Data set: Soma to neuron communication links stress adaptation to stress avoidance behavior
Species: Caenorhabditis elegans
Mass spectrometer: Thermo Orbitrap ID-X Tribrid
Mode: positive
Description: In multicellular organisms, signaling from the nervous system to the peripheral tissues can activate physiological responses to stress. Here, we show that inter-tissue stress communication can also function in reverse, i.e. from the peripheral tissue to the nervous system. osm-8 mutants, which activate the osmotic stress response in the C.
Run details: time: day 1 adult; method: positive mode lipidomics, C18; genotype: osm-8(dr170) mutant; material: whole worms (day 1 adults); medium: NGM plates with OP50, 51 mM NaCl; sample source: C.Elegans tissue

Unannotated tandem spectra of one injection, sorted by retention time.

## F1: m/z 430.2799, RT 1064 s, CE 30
(88.1118;100) (102.1278;28) (106.8696;19) (125.9635;17)

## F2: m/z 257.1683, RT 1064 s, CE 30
(54.2354;15) (59.2143;16) (73.7428;16) (109.1027;18) (257.1684;100)

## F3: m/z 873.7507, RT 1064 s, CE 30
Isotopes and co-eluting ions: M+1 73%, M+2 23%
(184.0732;92) (184.2162;57) (250.2539;100) (376.9508;60) (492.7636;56)

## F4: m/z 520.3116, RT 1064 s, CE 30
(59.0604;39) (88.1120;100) (102.1271;59) (264.7684;34) (458.1509;40)

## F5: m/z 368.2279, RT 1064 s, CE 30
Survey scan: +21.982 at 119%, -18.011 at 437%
(54.1382;69) (61.7680;72) (77.2843;88) (128.0719;76) (129.7698;79) (183.8907;91) (323.2145;100)

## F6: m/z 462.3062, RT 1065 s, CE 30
(88.1120;100) (102.1276;65) (152.1222;30) (358.3166;29)

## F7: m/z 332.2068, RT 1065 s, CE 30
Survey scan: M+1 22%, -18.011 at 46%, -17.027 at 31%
(71.9637;40) (88.1120;100) (125.9760;38) (197.2208;39) (202.8407;37)

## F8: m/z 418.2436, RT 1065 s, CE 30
(50.6217;28) (67.5538;29) (88.1121;100) (139.4046;32) (203.2394;40) (252.0398;32)

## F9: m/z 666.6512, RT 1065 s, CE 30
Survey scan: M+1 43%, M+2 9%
(93.0032;92) (311.7408;99) (315.2781;100) (516.4623;91)

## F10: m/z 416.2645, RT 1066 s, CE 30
(74.0963;26) (88.1121;100) (100.8885;23) (188.9982;25)

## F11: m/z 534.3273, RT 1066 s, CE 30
(62.2693;52) (75.3184;42) (88.1120;100) (151.0095;47) (297.6057;45) (530.7667;49)

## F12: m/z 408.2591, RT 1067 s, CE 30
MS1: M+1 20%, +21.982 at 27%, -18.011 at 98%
(66.2427;78) (70.6908;78) (75.2320;84) (121.5323;86) (213.8069;100) (391.5211;85)

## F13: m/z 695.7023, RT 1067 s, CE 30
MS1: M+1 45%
(88.1119;100) (135.4507;5) (196.5338;4) (250.2540;6)

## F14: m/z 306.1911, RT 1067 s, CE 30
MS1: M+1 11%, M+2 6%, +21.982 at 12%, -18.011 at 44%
(53.7404;87) (113.0597;100) (138.2800;90) (194.0029;84) (200.3045;76)

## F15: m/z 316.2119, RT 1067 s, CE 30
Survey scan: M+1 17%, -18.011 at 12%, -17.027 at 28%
(88.1121;100) (102.0913;55) (121.1312;45) (316.2078;59)

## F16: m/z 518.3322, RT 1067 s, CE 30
(59.0605;33) (74.0965;32) (88.1118;100) (233.2455;28) (336.7389;31)

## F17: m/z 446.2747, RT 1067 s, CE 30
(88.1118;100) (102.1278;32) (179.0766;15) (232.8041;20)

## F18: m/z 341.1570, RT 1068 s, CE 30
(51.2162;66) (54.0622;69) (74.6634;69) (104.1912;57) (131.6625;68) (146.1188;65) (341.1560;100)

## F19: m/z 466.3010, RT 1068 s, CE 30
(88.1122;100) (272.2472;79) (317.3531;76) (382.0153;70) (384.9902;81) (388.9960;69)

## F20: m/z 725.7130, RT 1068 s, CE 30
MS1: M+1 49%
(88.1119;100) (118.1223;23) (178.0438;14) (505.8408;13)

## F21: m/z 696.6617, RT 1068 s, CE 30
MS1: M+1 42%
(85.9658;20) (88.1117;100) (173.0136;22) (242.0704;21) (406.4759;22) (469.1554;26)

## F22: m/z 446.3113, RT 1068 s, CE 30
(68.5422;14) (84.8039;14) (88.1118;100) (102.1278;31) (167.3462;15) (206.2419;15) (213.6804;14) (259.4514;13)

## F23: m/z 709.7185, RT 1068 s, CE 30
(102.1278;100) (181.9565;28) (201.2249;34) (496.2685;86) (552.3363;85) (608.3965;60)

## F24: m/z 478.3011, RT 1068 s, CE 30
(59.0604;4) (88.1119;100) (102.1279;3) (158.9465;2) (279.7715;2) (453.6585;2)

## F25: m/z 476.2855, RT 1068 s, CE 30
(58.0573;33) (59.0603;43) (68.0011;36) (74.0963;44) (88.1120;100) (102.1277;50) (186.8759;35)

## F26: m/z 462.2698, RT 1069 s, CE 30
(88.1121;100) (102.1277;29) (187.9028;25) (209.0933;33)

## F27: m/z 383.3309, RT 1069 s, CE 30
(81.0689;19) (123.0810;21) (135.0802;23) (188.2301;21) (302.1374;18) (310.2226;18) (341.3417;22) (383.3311;100)

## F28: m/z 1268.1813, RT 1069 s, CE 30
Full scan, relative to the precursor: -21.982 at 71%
(162.1053;20) (166.7984;20) (215.8710;19) (630.5775;93) (660.5856;100) (718.2806;19) (978.5501;21)

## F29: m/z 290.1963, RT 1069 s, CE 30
(52.0498;33) (78.0497;34) (127.0750;47) (169.0861;100) (198.9069;34)

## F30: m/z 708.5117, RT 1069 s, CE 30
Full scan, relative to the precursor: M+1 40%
(439.2005;26) (495.2663;100) (551.3273;86) (607.3866;68) (631.2857;14) (663.4528;41)

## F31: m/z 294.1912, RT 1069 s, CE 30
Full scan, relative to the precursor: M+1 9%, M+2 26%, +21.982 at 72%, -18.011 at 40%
(82.8147;83) (91.4416;95) (175.1365;100) (248.1466;99)

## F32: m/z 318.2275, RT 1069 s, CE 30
(75.9748;48) (97.0649;100) (99.0438;78) (105.0906;47) (251.1105;50)

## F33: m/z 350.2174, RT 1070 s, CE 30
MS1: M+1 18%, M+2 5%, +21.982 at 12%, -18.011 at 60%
(133.9861;94) (168.9078;92) (180.1081;100)

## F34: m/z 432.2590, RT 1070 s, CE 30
(88.1120;100) (95.8578;16) (119.0862;23) (144.8480;15)

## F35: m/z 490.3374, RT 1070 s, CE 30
(58.4035;18) (59.0604;35) (60.3693;18) (70.4667;20) (88.1118;100) (96.1878;17) (107.8183;19) (124.3952;19) (319.5771;19) (435.3313;19)

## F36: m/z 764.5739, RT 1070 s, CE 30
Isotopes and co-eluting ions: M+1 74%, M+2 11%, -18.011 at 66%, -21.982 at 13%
(87.0724;5) (102.1275;100) (131.0515;5) (594.2367;6)

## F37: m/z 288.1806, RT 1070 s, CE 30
(88.0754;42) (106.0859;100) (227.2012;23) (240.7693;8)

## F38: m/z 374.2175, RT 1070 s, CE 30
(63.0204;21) (73.0539;20) (88.1115;100) (101.1065;23) (240.7562;19) (363.9687;23)

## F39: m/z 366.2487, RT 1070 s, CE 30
(56.0843;94) (70.5072;91) (76.4082;92) (166.3750;100)

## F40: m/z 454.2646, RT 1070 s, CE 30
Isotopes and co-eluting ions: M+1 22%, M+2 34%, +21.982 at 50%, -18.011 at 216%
(59.0603;60) (88.1118;100) (117.0860;56) (295.8633;52) (365.4088;61) (375.9949;56)
